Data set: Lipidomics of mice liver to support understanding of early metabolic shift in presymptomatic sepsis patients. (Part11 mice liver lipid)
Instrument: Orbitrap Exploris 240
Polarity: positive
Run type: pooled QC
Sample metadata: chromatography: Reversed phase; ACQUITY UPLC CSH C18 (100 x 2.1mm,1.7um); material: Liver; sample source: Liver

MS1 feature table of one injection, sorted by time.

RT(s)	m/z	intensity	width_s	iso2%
573	1028.297	5.0e5	7	-
574	1001.269	3.5e6	10	61
574	1046.203	3.1e6	14	-
574	1100.269	8.2e5	9	100
574	1049.198	6.1e5	13	-
575	936.304	1.4e6	9	82
575	1028.172	1.3e6	16	85
575	1056.330	7.0e5	10	84
575	1030.299	5.8e5	5	-
575	1074.231	5.1e5	7	-
575	815.214	3.6e5	7	-
575	876.182	4.7e5	7	-
575	371.240	3.8e5	10	-
576	1072.230	5.5e5	9	-
576	1005.266	5.1e5	7	-
577	576.475	2.0e6	7	12
577	611.608	1.8e6	9	11
577	1031.173	6.9e5	16	-
577	1086.240	4.6e5	3	-
577	1098.011	1.0e6	5	44
578	1103.265	5.2e5	9	-
579	808.079	5.0e5	5	-
579	995.560	3.9e5	3	-
579	967.566	5.1e5	3	-
580	1370.095	1.7e6	7	46
580	900.571	1.3e6	12	-
580	1228.357	5.0e5	7	-
580	778.234	3.8e5	12	-
581	768.554	1.5e6	9	-
581	1109.170	1.4e6	10	-
581	1163.234	1.1e6	9	-
581	822.594	1.0e6	8	-
581	892.544	4.5e5	14	-
581	227.452	3.7e5	8	-
581	821.593	1.5e6	7	-
581	811.474	1.0e6	7	-
581	1132.201	9.6e5	10	-
581	806.571	8.7e5	15	-
581	425.279	6.9e5	4	-
581	1261.876	5.9e5	8	-
581	632.524	5.2e5	7	-
581	1180.191	4.5e5	7	-
581	202.898	4.4e5	9	-
582	814.535	4.0e6	11	-
582	829.577	1.4e6	7	-
582	202.653	1.1e6	10	-
582	830.502	1.1e6	10	-
582	865.640	9.9e5	7	-
582	1234.871	9.4e5	8	-
582	202.904	6.4e5	10	-
582	980.335	4.8e5	14	-
582	869.653	4.2e5	14	-
583	1162.234	1.7e6	9	-
583	833.087	1.6e6	10	-
583	1226.373	1.3e6	5	-
583	1237.880	6.3e5	7	-
583	836.514	6.3e5	14	-
583	876.504	5.9e5	12	-
583	952.301	5.6e5	13	-
583	813.558	5.1e5	9	-
583	854.636	4.2e5	7	-
583	202.072	4.2e5	4	-
583	927.269	4.3e6	11	-
583	894.555	1.6e6	14	-
583	1160.232	1.4e6	10	-
583	929.267	1.2e6	10	-
583	820.550	1.1e6	8	-
583	202.647	6.5e5	9	-
583	1236.839	6.4e5	5	-
583	833.638	4.7e5	9	-
584	851.560	9.0e5	10	-
584	883.688	8.4e5	12	-
584	831.506	6.4e5	9	-
584	908.246	6.0e5	11	-
584	770.606	5.8e5	12	-
584	907.243	5.7e5	7	-
585	815.537	2.5e6	10	-
585	811.681	2.2e6	9	-
585	796.569	1.1e6	9	-
585	1226.883	1.1e6	8	-
585	1260.879	9.2e5	9	-
585	917.557	6.7e5	14	-
585	1225.347	6.3e5	7	-
585	890.539	6.1e5	13	-
585	629.195	5.3e5	14	-
585	962.538	5.2e5	16	-
585	703.215	4.8e5	75	-
585	554.175	4.2e5	34	-
585	651.533	3.6e5	5	-
585	866.644	5.9e5	10	-
585	994.558	5.3e5	14	-
585	1085.234	4.5e5	10	-
586	808.584	3.0e6	14	-
586	824.556	8.9e5	13	-
586	966.561	8.3e5	14	-
587	877.159	3.1e6	11	-
587	424.778	8.1e5	14	-
587	702.213	7.4e5	75	-
587	859.603	5.5e5	10	-
587	818.568	2.4e6	9	-
587	1196.220	6.3e5	9	-
588	890.282	4.7e6	9	67
588	920.202	2.0e6	10	-
588	954.246	1.4e6	9	-
588	862.251	7.3e5	10	-
588	868.653	5.7e5	13	-
589	921.203	2.3e6	10	-
589	895.071	6.9e5	7	-
589	863.252	6.6e5	8	-
589	896.069	6.5e5	5	-
589	896.300	5.7e5	6	-
589	895.095	4.3e5	6	-
589	874.572	3.6e5	7	-
589	858.597	1.3e6	6	-
589	1195.220	6.1e5	11	-
589	912.213	4.3e5	15	-
590	915.116	5.8e6	8	81
590	901.135	2.7e6	8	37
590	900.141	2.6e6	7	-
590	879.157	2.1e6	15	42
590	901.187	9.5e5	9	-
590	955.245	5.8e5	9	-
590	371.240	5.4e5	9	-
590	899.140	2.7e6	8	-
590	908.199	7.9e5	7	85
590	928.212	7.0e5	7	-
590	583.513	3.6e5	9	-
591	953.247	3.0e6	11	-
592	1103.266	9.5e5	12	-
592	879.285	6.6e5	10	-
592	1065.132	4.9e5	9	110
593	1072.233	2.5e6	9	85
593	852.249	1.8e6	17	-
593	587.465	8.2e5	11	-
593	1086.246	8.1e5	12	93
594	1100.266	1.3e6	11	101
594	815.214	2.7e6	10	75
594	582.509	7.2e5	11	-
594	878.284	7.0e5	10	-
594	603.439	5.8e5	10	-
594	880.285	5.3e5	8	23
594	1104.262	4.6e5	11	-
594	1071.217	3.9e5	7	-
594	1050.202	3.7e5	13	-
596	282.905	3.7e5	16	-
598	1007.199	3.9e5	3	87
598	936.304	8.0e5	14	75
599	1023.174	3.8e5	7	-
600	1030.278	2.1e6	14	73
600	1058.311	1.3e6	10	84
600	1046.292	5.1e5	7	-
600	954.290	4.6e5	6	-
600	722.529	4.5e5	7	-
601	760.237	3.5e6	11	58
601	1006.243	9.9e5	10	-
601	848.615	8.5e5	14	30
601	956.283	3.8e5	5	-
602	1002.246	3.4e6	10	81
602	929.251	7.5e5	12	-
602	970.555	7.2e5	15	-
602	1006.527	3.9e5	5	-
602	1025.175	3.7e5	8	-
602	1045.290	6.7e5	14	-
602	704.211	3.9e5	23	-
603	768.555	3.9e6	9	-
603	1005.244	1.9e6	9	-
603	874.571	7.6e5	11	-
603	943.564	7.6e5	13	-
604	759.574	9.9e5	10	-
604	413.279	8.5e5	10	-
604	855.573	7.1e5	11	-
604	1239.871	5.1e5	8	-
604	783.571	4.8e5	7	-
604	1203.385	4.0e5	3	-
604	1248.878	8.8e5	8	-
604	1044.290	8.4e5	16	-
604	866.544	8.2e5	14	-
604	827.561	8.1e5	10	-
604	893.556	7.9e5	15	-
604	854.576	6.7e5	10	-
604	971.560	5.9e5	12	-
604	843.084	5.5e5	9	-
604	1249.374	5.2e5	7	-
605	769.557	1.8e6	8	-
605	203.086	1.5e6	11	-
605	818.610	1.4e6	9	-
605	877.574	1.4e6	13	-
605	840.069	1.1e6	9	-
605	1202.883	8.6e5	7	-
605	1233.870	7.1e5	8	-
605	799.093	7.0e5	10	-
605	748.586	6.2e5	13	-
605	955.289	3.6e5	8	-
606	873.560	7.1e5	10	-
606	794.606	6.7e5	9	-
606	945.574	6.0e5	12	-
606	1077.291	5.0e5	6	-
606	971.203	4.8e5	10	-
606	968.213	1.0e6	13	80
606	928.531	8.1e5	8	-
